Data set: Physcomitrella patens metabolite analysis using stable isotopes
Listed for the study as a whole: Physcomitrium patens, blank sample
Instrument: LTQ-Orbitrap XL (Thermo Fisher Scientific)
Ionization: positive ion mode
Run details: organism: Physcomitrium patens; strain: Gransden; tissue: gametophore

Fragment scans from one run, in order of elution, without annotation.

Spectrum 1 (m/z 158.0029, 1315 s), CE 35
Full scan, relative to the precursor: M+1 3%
strong (>30%): 116.9951
medium (5-30%): 107.0426

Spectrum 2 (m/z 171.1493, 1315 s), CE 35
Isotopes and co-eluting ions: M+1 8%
strong (>30%): 153.0976 130.0546
medium (5-30%): 143.0916 101.0468 154.1313 111.0690 93.1111
weak (<5%): 136.0780

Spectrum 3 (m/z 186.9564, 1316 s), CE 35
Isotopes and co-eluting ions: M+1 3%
strong (>30%): 145.9736 114.9836
medium (5-30%): 125.0759 143.0932 163.9202 128.9987 169.1368

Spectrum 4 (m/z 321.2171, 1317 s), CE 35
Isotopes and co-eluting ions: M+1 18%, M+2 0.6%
strong (>30%): 120.0900 166.0855 234.0930
medium (5-30%): 146.0915 192.1268 216.2035 262.1459 275.1858 167.1611 235.1869 303.2505
weak (<5%): 164.1022 157.1684

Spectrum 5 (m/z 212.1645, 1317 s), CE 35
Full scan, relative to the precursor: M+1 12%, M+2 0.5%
strong (>30%): 194.1837 110.1385
medium (5-30%): 159.1421 135.1321 177.2059 176.1923 81.1001 95.1271

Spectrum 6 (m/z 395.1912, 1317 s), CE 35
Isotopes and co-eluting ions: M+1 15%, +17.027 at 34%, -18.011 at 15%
strong (>30%): 376.9535 147.0038
medium (5-30%): 376.3404 248.8990 231.0276 129.1368 358.7940 341.0665 385.8395

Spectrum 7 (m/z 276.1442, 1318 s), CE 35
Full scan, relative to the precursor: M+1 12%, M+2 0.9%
strong (>30%): 220.0489

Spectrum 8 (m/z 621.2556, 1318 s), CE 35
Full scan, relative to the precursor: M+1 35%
strong (>30%): 603.2180
medium (5-30%): 559.3671 484.2477

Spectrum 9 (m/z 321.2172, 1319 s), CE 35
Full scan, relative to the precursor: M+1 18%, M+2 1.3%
strong (>30%): 120.0947 166.0999 234.1652
medium (5-30%): 192.1855 216.1446 262.1564 275.1947 121.0609 167.1732 303.0913
weak (<5%): 301.9971 278.9443 164.0063

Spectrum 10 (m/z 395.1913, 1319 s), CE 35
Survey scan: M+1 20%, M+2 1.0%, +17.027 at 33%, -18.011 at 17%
strong (>30%): 376.8942 147.1173
medium (5-30%): 376.2832 249.0410 230.9818 129.1040 359.1308
weak (<5%): 340.9167 333.1560 358.2889

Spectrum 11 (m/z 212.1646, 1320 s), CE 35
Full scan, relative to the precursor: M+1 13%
strong (>30%): 194.1583 110.1134
medium (5-30%): 159.1574 135.1428 177.1324 149.1649 176.1850 195.1440
weak (<5%): 117.0760 131.0867

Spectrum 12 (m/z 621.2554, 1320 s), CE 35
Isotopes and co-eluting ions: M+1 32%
strong (>30%): 603.2198
medium (5-30%): 559.2499 484.2082

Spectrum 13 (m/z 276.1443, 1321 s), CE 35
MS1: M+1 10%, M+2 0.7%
strong (>30%): 220.0710

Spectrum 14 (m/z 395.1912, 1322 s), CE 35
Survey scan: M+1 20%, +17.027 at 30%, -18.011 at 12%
strong (>30%): 376.7548 147.0197
medium (5-30%): 129.1490 249.0517 231.0917 359.0142
weak (<5%): 340.9545 333.0862

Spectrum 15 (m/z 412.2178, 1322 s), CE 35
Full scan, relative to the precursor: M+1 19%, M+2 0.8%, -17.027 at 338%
strong (>30%): 394.9497 394.1570 376.7821
medium (5-30%): 353.2538 283.2141 402.4867 366.3324 347.6712
weak (<5%): 359.0293

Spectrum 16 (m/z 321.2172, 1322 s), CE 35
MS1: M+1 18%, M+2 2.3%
strong (>30%): 120.0945 166.0883 146.1603 234.1259
medium (5-30%): 192.1253 216.1698 303.1753 262.1763 275.2179 285.1568 267.2643

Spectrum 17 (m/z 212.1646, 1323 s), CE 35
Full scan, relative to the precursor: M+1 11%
strong (>30%): 194.1772
medium (5-30%): 159.1959 177.1811 195.1280
weak (<5%): 131.1761

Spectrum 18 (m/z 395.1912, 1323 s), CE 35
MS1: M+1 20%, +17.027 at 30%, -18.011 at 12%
strong (>30%): 377.9006 146.9757 376.9948
medium (5-30%): 148.0910 386.7843 330.8838 336.1100 355.1539 360.1377 352.1191 129.1014 381.0846 373.0360 335.3139

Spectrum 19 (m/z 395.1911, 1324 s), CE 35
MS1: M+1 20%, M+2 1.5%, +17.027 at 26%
strong (>30%): 147.0448 376.8916
medium (5-30%): 129.1314 248.8560 231.1463 376.1236 358.8505 340.8749

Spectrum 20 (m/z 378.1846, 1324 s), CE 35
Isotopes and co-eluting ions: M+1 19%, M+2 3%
strong (>30%): 271.1404 319.0512
medium (5-30%): 243.2378 291.1418

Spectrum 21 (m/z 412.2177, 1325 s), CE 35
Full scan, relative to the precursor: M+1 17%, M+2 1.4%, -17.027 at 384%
strong (>30%): 394.9427
medium (5-30%): 394.1136 377.0756 353.3004 283.2965 376.2883
weak (<5%): 403.0260 393.4575

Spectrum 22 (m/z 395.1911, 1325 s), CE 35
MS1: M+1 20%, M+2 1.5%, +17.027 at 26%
strong (>30%): 378.0033 376.9642 147.1003 336.0902
medium (5-30%): 331.3502 248.9775 148.1889 379.0597 335.0001 231.0901 350.2318 337.0925 387.2776 330.2247

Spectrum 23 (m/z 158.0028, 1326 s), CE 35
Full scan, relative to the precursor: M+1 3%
strong (>30%): 117.0226
medium (5-30%): 107.0042

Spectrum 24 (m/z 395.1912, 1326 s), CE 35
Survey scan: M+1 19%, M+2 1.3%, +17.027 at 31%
strong (>30%): 376.8094 147.0481
medium (5-30%): 230.9547 129.1657 249.0785 359.0086 340.9148

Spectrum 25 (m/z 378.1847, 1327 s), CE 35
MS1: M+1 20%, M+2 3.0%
strong (>30%): 271.1420 319.0927
medium (5-30%): 243.1453 291.1751

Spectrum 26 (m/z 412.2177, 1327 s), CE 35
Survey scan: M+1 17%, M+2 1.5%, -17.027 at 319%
strong (>30%): 394.9846 394.1289
medium (5-30%): 377.0697 376.2540 353.2149
weak (<5%): 402.9590

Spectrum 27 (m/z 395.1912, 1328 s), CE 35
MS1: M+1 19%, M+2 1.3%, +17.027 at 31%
strong (>30%): 378.1223 377.1261
medium (5-30%): 147.0299 342.1802 248.9671 331.3459 359.0233 148.0151 334.2864 218.1897 360.0400 129.0735 230.9498 336.3058

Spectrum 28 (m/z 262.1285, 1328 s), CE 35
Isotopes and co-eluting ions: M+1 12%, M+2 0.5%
strong (>30%): 206.1096

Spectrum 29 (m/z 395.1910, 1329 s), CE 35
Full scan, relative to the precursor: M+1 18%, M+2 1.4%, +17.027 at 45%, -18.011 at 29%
strong (>30%): 376.7988
medium (5-30%): 147.0247 359.0170 230.9875 129.0918
weak (<5%): 340.9142 249.1225

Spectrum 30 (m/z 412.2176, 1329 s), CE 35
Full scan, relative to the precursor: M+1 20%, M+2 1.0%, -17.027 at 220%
strong (>30%): 395.0149
medium (5-30%): 376.9482 394.2304

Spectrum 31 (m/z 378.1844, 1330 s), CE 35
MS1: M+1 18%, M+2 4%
strong (>30%): 271.1667 319.1157
medium (5-30%): 243.1535 291.1743

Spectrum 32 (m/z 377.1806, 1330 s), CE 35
strong (>30%): 358.8887 231.0321
medium (5-30%): 340.9584 315.2205 340.3453 127.0746

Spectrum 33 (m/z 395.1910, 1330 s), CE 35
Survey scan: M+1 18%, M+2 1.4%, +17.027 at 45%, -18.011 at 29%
strong (>30%): 377.0757 378.0516 376.4226
medium (5-30%): 336.4142 350.2543 380.3888 231.0768 332.1615 338.9019 330.9112 260.0151 374.2084 310.1796 359.2691

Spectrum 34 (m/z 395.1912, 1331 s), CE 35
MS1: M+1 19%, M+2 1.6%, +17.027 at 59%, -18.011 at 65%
strong (>30%): 376.8575
medium (5-30%): 359.0296 231.1126
weak (<5%): 146.9977

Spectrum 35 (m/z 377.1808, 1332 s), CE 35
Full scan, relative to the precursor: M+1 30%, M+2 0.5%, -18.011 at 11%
strong (>30%): 358.9143 231.0351
medium (5-30%): 340.8387 315.2208 127.1329
weak (<5%): 237.1729

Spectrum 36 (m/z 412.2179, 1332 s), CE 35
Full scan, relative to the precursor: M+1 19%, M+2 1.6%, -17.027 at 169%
strong (>30%): 394.8730
medium (5-30%): 376.9930 394.1569
weak (<5%): 376.3684

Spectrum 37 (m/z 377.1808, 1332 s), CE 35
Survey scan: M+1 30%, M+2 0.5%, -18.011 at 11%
strong (>30%): 271.1174 319.1680
medium (5-30%): 243.1418 291.1826

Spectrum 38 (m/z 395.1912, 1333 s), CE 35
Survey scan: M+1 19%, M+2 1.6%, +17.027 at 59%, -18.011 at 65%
strong (>30%): 376.8785
medium (5-30%): 377.9530 359.1145 231.2115
weak (<5%): 147.0936

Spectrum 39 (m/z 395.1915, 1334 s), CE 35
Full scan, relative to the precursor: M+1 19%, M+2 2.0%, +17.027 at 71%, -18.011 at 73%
strong (>30%): 376.8975
medium (5-30%): 358.9754 231.1349

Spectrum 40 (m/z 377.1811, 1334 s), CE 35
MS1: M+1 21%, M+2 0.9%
strong (>30%): 358.9372 231.1191
medium (5-30%): 340.7855 358.2948 315.1317 127.1334 237.0497
weak (<5%): 187.1085

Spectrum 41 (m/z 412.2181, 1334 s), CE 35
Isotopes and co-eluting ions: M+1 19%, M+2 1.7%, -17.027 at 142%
strong (>30%): 394.8968
medium (5-30%): 377.1246 394.2583 376.4658

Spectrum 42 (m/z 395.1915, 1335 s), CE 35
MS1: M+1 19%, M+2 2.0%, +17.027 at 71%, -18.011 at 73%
strong (>30%): 376.9057
medium (5-30%): 359.0517 378.0132

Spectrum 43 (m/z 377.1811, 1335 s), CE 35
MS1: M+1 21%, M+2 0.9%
strong (>30%): 271.2299 319.2151
medium (5-30%): 243.2445 291.0688 358.9691 360.0753 231.0833
weak (<5%): 232.0309

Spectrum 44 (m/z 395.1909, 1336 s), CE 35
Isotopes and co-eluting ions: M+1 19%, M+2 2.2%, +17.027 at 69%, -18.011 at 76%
strong (>30%): 376.8886
medium (5-30%): 358.9868 231.0425

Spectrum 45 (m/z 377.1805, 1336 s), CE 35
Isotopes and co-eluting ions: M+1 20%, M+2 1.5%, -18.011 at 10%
strong (>30%): 358.9426 231.0995
medium (5-30%): 340.8501 315.0670 127.0633
weak (<5%): 187.1221 340.0518

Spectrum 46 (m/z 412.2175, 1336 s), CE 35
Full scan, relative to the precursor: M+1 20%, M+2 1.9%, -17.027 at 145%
strong (>30%): 395.0066 376.9121
medium (5-30%): 394.1488

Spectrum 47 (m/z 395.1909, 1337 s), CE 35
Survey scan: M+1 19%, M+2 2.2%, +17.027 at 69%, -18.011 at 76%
strong (>30%): 376.9365 377.9364
medium (5-30%): 360.0796 358.9333
weak (<5%): 372.9930

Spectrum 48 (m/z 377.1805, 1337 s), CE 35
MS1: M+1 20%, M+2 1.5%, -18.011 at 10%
strong (>30%): 271.1427 319.2957
medium (5-30%): 243.0689 310.7038 291.1028 360.0274 359.2799 318.6845 231.0574 341.8922 232.1573

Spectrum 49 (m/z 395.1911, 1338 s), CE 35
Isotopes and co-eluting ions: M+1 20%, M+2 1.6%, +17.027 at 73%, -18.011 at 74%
strong (>30%): 376.8937
medium (5-30%): 359.1028 231.0322

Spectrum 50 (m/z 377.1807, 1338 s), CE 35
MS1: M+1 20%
strong (>30%): 358.9943 231.0670
medium (5-30%): 340.9261 358.3598 315.1305 127.0786 237.0440
weak (<5%): 187.1183 213.0763

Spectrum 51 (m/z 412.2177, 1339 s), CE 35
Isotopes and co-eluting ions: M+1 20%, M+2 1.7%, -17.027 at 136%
strong (>30%): 394.9566 376.8969
medium (5-30%): 393.9746

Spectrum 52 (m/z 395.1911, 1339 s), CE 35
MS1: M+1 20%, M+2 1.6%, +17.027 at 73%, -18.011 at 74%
strong (>30%): 378.1674 377.2919 360.7086
medium (5-30%): 387.0078 309.0290 378.8725 335.7183 231.0129 354.2903 359.0705 233.9448 339.1116 368.3802 351.0186

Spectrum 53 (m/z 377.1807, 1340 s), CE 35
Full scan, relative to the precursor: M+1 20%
strong (>30%): 271.1628 360.1715 319.1487 243.2250 310.6710
medium (5-30%): 231.0692 232.1793 341.8011 291.1609 309.9512 316.1568 318.3445 317.3152 368.6627

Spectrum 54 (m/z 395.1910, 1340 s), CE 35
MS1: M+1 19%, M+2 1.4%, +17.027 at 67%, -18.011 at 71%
strong (>30%): 376.9118
medium (5-30%): 358.9454 376.2598 231.0610

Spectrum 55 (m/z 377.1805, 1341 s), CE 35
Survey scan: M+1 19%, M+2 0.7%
strong (>30%): 358.9503 231.0849
medium (5-30%): 340.9691 340.2419 315.2186 358.1643 127.1142
weak (<5%): 213.1120

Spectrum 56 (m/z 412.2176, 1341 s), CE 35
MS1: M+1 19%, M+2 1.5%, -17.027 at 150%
strong (>30%): 395.0631 394.3605 376.8878

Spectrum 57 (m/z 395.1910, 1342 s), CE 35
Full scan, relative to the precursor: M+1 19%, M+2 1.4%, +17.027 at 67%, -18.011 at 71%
strong (>30%): 378.0200
medium (5-30%): 377.1333 359.9921 360.7697 355.1043 364.8648 350.0392 379.1026 357.9866
weak (<5%): 326.8272 346.9272 351.9388 353.0704 312.7828

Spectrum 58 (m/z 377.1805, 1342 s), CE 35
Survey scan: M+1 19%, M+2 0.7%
strong (>30%): 359.9597 231.0547 232.1451
medium (5-30%): 271.2320 319.0049 359.3323 215.0966 316.3719 342.1307 243.1959 213.1044 332.6588 291.1519 360.8727

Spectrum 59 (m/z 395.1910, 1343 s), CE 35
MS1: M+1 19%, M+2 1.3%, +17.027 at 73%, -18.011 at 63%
strong (>30%): 376.9361
medium (5-30%): 376.2998 359.0714 231.0590

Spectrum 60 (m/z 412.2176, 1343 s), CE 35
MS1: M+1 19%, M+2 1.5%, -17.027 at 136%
strong (>30%): 394.7784
medium (5-30%): 377.0920
